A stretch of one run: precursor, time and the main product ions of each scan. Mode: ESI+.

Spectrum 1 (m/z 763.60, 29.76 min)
strong (>30%): 705.34
medium (5-30%): 365.18 393.38 394.38 395.48 459.48 469.56 509.53 544.37 629.01 645.36 658.40 659.15 681.71 692.48 697.14 706.31 747.49
weak (<5%): 385.49 480.20 492.78 567.25 597.12 649.73 656.92 657.58 707.79 723.39

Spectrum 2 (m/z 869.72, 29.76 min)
strong (>30%): 614.52 713.19
medium (5-30%): 319.03 320.32 443.53 450.32 466.09 517.23 531.65 575.11 599.90 611.04 615.39 687.51 699.68 717.04 746.37 802.84 811.17 813.47 827.74
weak (<5%): 369.29 514.53 573.30 613.46 764.53 844.30 853.47

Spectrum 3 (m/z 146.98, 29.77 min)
strong (>30%): 105.78
medium (5-30%): 128.95 146.89

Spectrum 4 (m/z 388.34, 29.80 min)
strong (>30%): 388.33
medium (5-30%): 289.08 304.23 306.07 317.38 329.18 331.25 332.21 341.89 358.23 369.87 370.38 371.15
weak (<5%): 191.20 200.12 212.12 242.75 250.17 258.95 264.24 270.74 290.54 296.30 303.11 306.64 347.25 352.21 360.05

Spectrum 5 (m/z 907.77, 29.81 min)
strong (>30%): 847.45 907.63
medium (5-30%): 603.44 625.30
weak (<5%): 515.17 581.69 607.56 619.33 659.75 769.20 787.70 889.57

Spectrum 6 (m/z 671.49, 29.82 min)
strong (>30%): 319.23 375.25 671.68
medium (5-30%): 320.09 376.25 504.37 556.16 572.50 604.20 612.91 613.50 628.37 655.44
weak (<5%): 277.30 368.82 386.55 388.28 391.25 394.45 404.48 446.48 499.40 503.50 526.59 559.97 637.60 641.33

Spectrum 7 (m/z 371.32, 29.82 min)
strong (>30%): 128.88 146.87 256.92 258.99 259.99
medium (5-30%): 110.99 111.93 130.02 147.88 156.99 175.99 204.07 239.29 240.87 241.93 254.95 258.37 277.09 290.13 302.06 313.22 337.00 344.97 354.30 354.88 355.41 356.27 371.36

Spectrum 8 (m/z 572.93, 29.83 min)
strong (>30%): 316.86 318.86
medium (5-30%): 317.99 436.71 504.46
weak (<5%): 513.18 535.29 554.50 572.63

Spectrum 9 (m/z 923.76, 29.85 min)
strong (>30%): 923.66
medium (5-30%): 319.31 639.39 640.45 863.44
weak (<5%): 320.33 414.20 492.99 513.70 523.51 611.46 613.54 630.20 638.42 641.10 642.68 653.37 663.70 719.32 769.27 771.62 803.06 840.73 852.67 854.91 905.39

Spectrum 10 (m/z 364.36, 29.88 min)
strong (>30%): 247.20 282.25 364.33
medium (5-30%): 135.09 149.01 163.17 168.14 182.20 191.19 195.99 210.23 224.19 238.30 252.28 265.07 266.18 294.32 308.24 322.19 347.19
weak (<5%): 125.04 125.97 150.99 177.26 186.19 198.29 238.88 280.17

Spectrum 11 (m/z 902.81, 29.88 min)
strong (>30%): 902.56
medium (5-30%): 603.46 766.52 842.44
weak (<5%): 339.42 476.37 482.07 516.57 517.16 525.13 529.40 585.11 642.56 644.49 645.26 698.76 704.98 765.60 775.36 783.03 784.42 785.58 824.99 825.62 840.51 849.26

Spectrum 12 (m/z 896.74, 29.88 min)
strong (>30%): 896.61
medium (5-30%): 319.06 613.39 639.53
weak (<5%): 457.25 634.32 641.26 760.63 762.34 767.97 780.32 784.72 814.18 835.84 836.45 878.14

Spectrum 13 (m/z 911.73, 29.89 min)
strong (>30%): 911.64
medium (5-30%): 613.42 614.49 615.46
weak (<5%): 319.33 359.54 388.70 430.49 485.21 499.32 555.26 558.47 583.32 639.83 653.42 654.45 655.30 655.83 661.96 688.95 713.42 743.07 774.91 809.37 833.78 851.63 855.53 864.82

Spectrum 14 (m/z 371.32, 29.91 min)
strong (>30%): 128.81 146.88 240.84 259.09
medium (5-30%): 110.86 258.49 353.21 371.42
weak (<5%): 254.62 355.06

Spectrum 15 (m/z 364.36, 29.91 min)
strong (>30%): 247.14 282.23 364.36
medium (5-30%): 134.99 149.10 163.10 182.00 196.11 210.18 211.02 238.17 248.17 252.16 265.27 266.14 280.29 283.32 284.05 294.42 295.21 308.31 309.19 322.36
weak (<5%): 109.05 176.93 224.17 225.34 267.37

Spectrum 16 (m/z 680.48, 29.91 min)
strong (>30%): 316.13 379.34 512.08 568.16 598.18 619.82 620.38 621.37 662.49 663.41 680.56
medium (5-30%): 422.42 422.95 424.37 426.02 459.46 463.55 491.36 549.95 559.29 560.34 567.57 588.55 612.86 619.08 635.58 637.68 661.75

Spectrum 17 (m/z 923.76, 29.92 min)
strong (>30%): 639.48 641.47
medium (5-30%): 319.13 319.65 347.18 354.97 370.92 594.47 625.52 627.64 640.43 667.81 726.56 766.33 781.47 804.45 806.49 822.63 842.68 864.13
weak (<5%): 435.75 445.25 744.56 787.59 807.43 838.67 864.74 880.18

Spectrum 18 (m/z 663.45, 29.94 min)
strong (>30%): 551.25 607.24
medium (5-30%): 293.06 550.74 603.38 663.65
weak (<5%): 437.48 495.29 546.26 605.18 619.53 645.42

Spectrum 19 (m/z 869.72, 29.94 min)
strong (>30%): 613.31
medium (5-30%): 319.25 449.32 530.61 573.57 596.14 614.07 627.32 630.42 734.65 745.32 764.12 780.57 802.47 810.80 812.64 824.79 826.57 853.21 870.00
weak (<5%): 536.80 578.37 598.44 614.62 655.20 788.69

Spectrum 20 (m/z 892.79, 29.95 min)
strong (>30%): 596.36 635.64 772.31 831.94 832.66 893.09
medium (5-30%): 351.45 438.50 576.15 619.37 658.45 660.28 660.79 712.59 776.51 807.32 824.32 839.12 849.70
weak (<5%): 874.33

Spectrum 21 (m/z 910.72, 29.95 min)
strong (>30%): 910.66
medium (5-30%): 320.14 613.35 614.56 627.54 653.41 654.54 850.40
weak (<5%): 317.40 318.99 333.21 342.91 590.44 604.45 608.58 626.20 635.94 656.44 657.35 730.50 749.44 752.02 790.54 791.96 804.67 810.47 842.74 892.43

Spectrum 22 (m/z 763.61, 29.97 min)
strong (>30%): 393.24 703.37
medium (5-30%): 643.64 695.53 701.65 745.63
weak (<5%): 423.19 507.01 648.58 662.23 681.25 725.16

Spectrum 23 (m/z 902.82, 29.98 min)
strong (>30%): 603.45 604.37
medium (5-30%): 276.37 323.14 339.05 565.51 569.41 573.44 586.06 645.29 646.17 697.20 718.32 720.68 726.31 739.01 765.67 766.89 834.75 835.42 843.48 843.98 857.79 867.41 885.37 902.89
weak (<5%): 600.41 821.53

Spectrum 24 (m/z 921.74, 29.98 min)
strong (>30%): 921.60
medium (5-30%): 861.42
weak (<5%): 431.03 493.35 547.31 550.49 639.52 640.25 641.50 657.20 683.66 687.50 741.86 745.66 800.66 801.45 805.57 835.26 859.33 875.20 885.16

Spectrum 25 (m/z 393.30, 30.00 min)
strong (>30%): 281.14 393.25
medium (5-30%): 375.25

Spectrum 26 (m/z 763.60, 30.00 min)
strong (>30%): 393.33 394.21 553.39 644.44 656.19 704.29 754.58
medium (5-30%): 237.42 415.12 415.88 436.00 473.05 506.22 563.12 584.24 600.51 603.37 620.07 646.54 648.90 657.98 683.45 705.04 705.55 706.46 709.20 710.70 718.02

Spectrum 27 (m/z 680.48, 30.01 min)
strong (>30%): 396.33 477.66 545.18 599.31 612.73 621.35 638.70 643.31 662.79 664.53
medium (5-30%): 356.25 356.96 397.23 435.46 473.45 478.95 480.45 493.36 498.87 502.19 552.29 582.03 619.25 622.24 634.59 637.33 638.12 663.54

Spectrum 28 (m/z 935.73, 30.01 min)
strong (>30%): 935.62
medium (5-30%): 875.45
weak (<5%): 356.11 591.20 617.64 631.32 632.60 633.48 638.51 650.47 653.35 657.30 706.54 815.51 866.40 874.47 888.93 900.89 903.01

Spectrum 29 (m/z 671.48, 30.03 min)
strong (>30%): 319.24 375.21
medium (5-30%): 316.40 371.23 393.31 537.43 607.26 611.23 613.35 671.49
weak (<5%): 383.14 416.30 418.43 425.31 447.52 467.78 489.50 509.12 533.66 535.02 545.19 555.57 556.50 611.80 654.65

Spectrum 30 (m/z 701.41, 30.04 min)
strong (>30%): 657.32 701.45
medium (5-30%): 226.91 351.23 390.98 437.32 445.32 496.69 514.31 516.92 517.48 519.87 523.05 525.62 533.32 540.31 561.29 563.81 564.77 579.53 585.27 613.38 617.16 641.48 665.69 673.31 683.44 684.18

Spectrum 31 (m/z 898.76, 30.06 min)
strong (>30%): 641.42 898.78
medium (5-30%): 319.29 599.49 613.40 615.40 640.39 880.36
weak (<5%): 320.84 348.41 433.69 520.52 614.70 626.72 642.48 664.72 735.35 760.25 769.76 782.01 830.95 836.23 842.07 862.63

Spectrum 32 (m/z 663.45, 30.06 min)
strong (>30%): 552.15 607.20 608.26
medium (5-30%): 431.01 496.03 549.33 551.24 582.45 596.65 603.61 605.36 645.49 646.11
weak (<5%): 497.44 545.16 547.16 595.85 604.56 636.54

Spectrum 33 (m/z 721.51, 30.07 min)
strong (>30%): 661.42 721.56
medium (5-30%): 349.49 353.67 361.05 391.90 425.36 474.93 480.55 484.16 493.25 517.18 530.16 560.93 584.35 584.88 601.37 603.83 608.37 651.32 652.89 657.56 663.02 675.31 703.42
weak (<5%): 487.24 660.12 693.43

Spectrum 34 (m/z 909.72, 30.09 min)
strong (>30%): 909.62
medium (5-30%): 653.69 655.44 657.26
weak (<5%): 320.29 493.34 545.31 578.68 603.40 604.74 613.46 625.57 626.36 626.86 631.31 635.51 639.54 640.16 654.89 665.48 747.52 789.40 805.43 848.95 849.46 851.23 853.31 891.79

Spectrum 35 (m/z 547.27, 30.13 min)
strong (>30%): 487.23 488.36 504.29 515.30 516.17 517.16 519.28 520.30 532.24
medium (5-30%): 379.69 410.83 448.68 461.31 464.51 475.29 476.29 477.46 489.02 490.25 491.20 492.26 505.28 518.28 528.69 529.28 533.39 547.38
weak (<5%): 474.09

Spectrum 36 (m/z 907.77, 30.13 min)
strong (>30%): 625.48
medium (5-30%): 439.62 603.51 626.56 790.53 848.48 890.19
weak (<5%): 430.05 489.82 554.90 584.16 593.47 636.39 654.65 657.18 750.44 779.92 796.82 840.60 868.10 885.17

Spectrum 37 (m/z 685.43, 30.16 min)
strong (>30%): 335.31 569.42 604.37 629.17 655.51 659.55 669.36
medium (5-30%): 273.14 316.61 319.34 341.31 352.15 353.24 393.07 419.08 468.41 483.31 497.26 504.23 507.27 539.08 547.56 550.79 560.31 567.15 570.93 619.20 628.33

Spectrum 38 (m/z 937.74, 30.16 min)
strong (>30%): 641.53 655.47
medium (5-30%): 397.35 434.97 530.53 639.65 640.92 653.53 705.15 795.39 817.77 838.17 840.66 878.32 882.76 902.80
weak (<5%): 613.91 639.03 681.65 937.67

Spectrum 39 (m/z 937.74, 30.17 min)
strong (>30%): 937.58
medium (5-30%): 639.44 640.64 877.38
weak (<5%): 626.70 639.95 654.44 757.77 790.70 817.49 839.36 853.09 869.37 876.73 893.18

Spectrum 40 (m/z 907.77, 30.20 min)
strong (>30%): 847.45 907.79
medium (5-30%): 607.37 625.42
weak (<5%): 429.82 593.39 603.57 646.39 702.61 727.29 733.26 760.70 770.88 787.11 787.65 803.53 839.31 846.51 849.59 863.96 876.53 879.76 880.64 889.70

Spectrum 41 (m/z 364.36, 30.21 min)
strong (>30%): 247.17 282.35 364.30
medium (5-30%): 135.01 149.04 163.15 168.05 182.13 191.22 196.13 210.11 224.18 238.09 252.30 265.34 266.27 280.08 294.37 308.42
weak (<5%): 107.02 114.10 121.05 177.29 198.17 322.39

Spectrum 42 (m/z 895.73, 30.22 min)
strong (>30%): 319.28 613.52 639.47
medium (5-30%): 617.73 728.57 760.74 770.56 776.07 790.13 828.70 836.64
weak (<5%): 320.93 563.96 616.57 638.53 640.58 837.85 851.50 895.37

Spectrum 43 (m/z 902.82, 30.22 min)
strong (>30%): 603.31 902.99
medium (5-30%): 316.99 489.49 513.59 549.43 553.88 619.64 698.40 734.16 744.77 765.55 766.09 856.35 885.70
weak (<5%): 512.37 613.17 627.11 664.19 784.25 825.61 863.25 885.11

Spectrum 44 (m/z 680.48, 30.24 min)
strong (>30%): 663.11
medium (5-30%): 269.11 337.13 401.31 471.32 477.23 483.35 502.53 507.20 524.98 544.69 560.27 564.38 570.33 580.69 618.45 620.32 621.32 633.98 645.07 663.78 680.52
weak (<5%): 311.13 398.29 452.00 455.96 562.71 634.58

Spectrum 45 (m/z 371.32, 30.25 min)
strong (>30%): 128.96 146.92 240.86 258.99
medium (5-30%): 111.05 254.69 258.48 353.32 371.22
weak (<5%): 192.97 234.87 285.98 303.09 325.01 329.14 354.24 355.11

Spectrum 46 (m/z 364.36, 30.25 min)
strong (>30%): 282.17 364.31
medium (5-30%): 127.87 135.10 148.99 182.14 184.05 196.04 210.19 224.16 238.13 247.29 248.14 252.29 265.18 266.23 280.23 283.25 284.17 294.36 308.31 348.15
weak (<5%): 163.12 177.17 295.05 296.98 337.04 347.33

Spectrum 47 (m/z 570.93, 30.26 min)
strong (>30%): 316.80 317.82 318.86
medium (5-30%): 446.28 447.39 505.03 554.24 555.22
weak (<5%): 271.06 400.63 406.65 411.43 415.16 436.57 513.34 535.21

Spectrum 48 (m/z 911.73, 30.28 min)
strong (>30%): 911.71
medium (5-30%): 613.28 614.45 655.51
weak (<5%): 320.35 335.34 383.28 459.43 553.45 599.34 615.31 627.26 627.92 653.62 654.47 665.37 749.70 761.40 793.69 826.82 851.42 865.25 873.08 892.83

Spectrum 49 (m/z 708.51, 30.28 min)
strong (>30%): 663.21
medium (5-30%): 286.08 424.73 472.29 504.98 532.71 540.89 587.48 592.74 604.15 607.46 624.82 647.31 649.71 650.58 653.91 665.24 677.23 691.46 708.58
weak (<5%): 223.24 372.73 451.37 492.73 572.75 639.98 690.48

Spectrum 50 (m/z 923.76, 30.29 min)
strong (>30%): 641.54 864.58 923.96
medium (5-30%): 319.18 321.20 611.40 639.19 639.72 640.45 804.40 839.53
weak (<5%): 617.67 655.40 787.58 807.97 850.37 857.09

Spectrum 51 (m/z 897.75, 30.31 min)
strong (>30%): 897.76
medium (5-30%): 640.67
weak (<5%): 251.30 319.12 320.29 613.55 614.44 624.48 639.59 641.51 702.71 723.51 760.65

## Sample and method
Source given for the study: sea water
Instrument: TSQ Vantage (Thermo Scientific)
Method: reverse phase LC, TSQ Vantage SRM, ESI
Setting: coastal bay, surface water
Material: surface seawater
Title: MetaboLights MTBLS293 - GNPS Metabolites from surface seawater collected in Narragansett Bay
